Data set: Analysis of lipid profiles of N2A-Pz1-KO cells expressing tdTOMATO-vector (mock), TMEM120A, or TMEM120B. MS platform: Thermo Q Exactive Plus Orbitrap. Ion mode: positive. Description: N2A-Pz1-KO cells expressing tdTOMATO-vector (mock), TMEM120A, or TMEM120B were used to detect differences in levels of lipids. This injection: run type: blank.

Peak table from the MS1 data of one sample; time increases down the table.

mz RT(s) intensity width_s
566.2115 789 2.2e4 13
379.3175 790 2.8e4 10
386.3621 790 1.9e4 6
869.3717 790 1.7e4 11
309.3146 790 1.3e4 8
837.6187 790 3.5e4 12
350.3259 790 2.0e4 74
581.4532 790 1.6e4 7
956.4769 790 1.4e4 8
358.3098 790 1.4e4 10
1142.3849 791 4.5e4 10
1078.3017 791 4.0e4 11
1104.3350 791 1.7e4 8
1100.3374 791 4.6e4 10
498.2432 791 4.1e4 10
417.3356 791 2.4e4 19
358.3388 791 2.1e4 9
583.9207 791 1.6e4 15
311.3132 791 1.5e4 7
331.0016 791 1.3e4 21
576.4978 792 3.1e4 26
440.4094 792 2.0e4 76
838.6220 792 1.8e4 11
803.5421 792 1.7e4 8
304.2840 792 1.3e4 3
658.5091 792 1.3e4 9
425.2141 792 1.3e4 4
1079.3008 792 1.8e4 10
373.2732 792 1.4e4 3
1102.3365 793 3.8e4 11
358.2581 793 1.9e4 7
433.3647 793 1.6e4 32
326.2685 793 1.4e4 5
529.8880 793 1.4e4 15
439.4139 793 2.0e4 20
349.2149 793 1.8e4 62
970.4924 793 1.6e4 8
436.4222 793 1.6e4 15
462.3679 793 1.3e4 5
477.3909 794 1.6e4 12
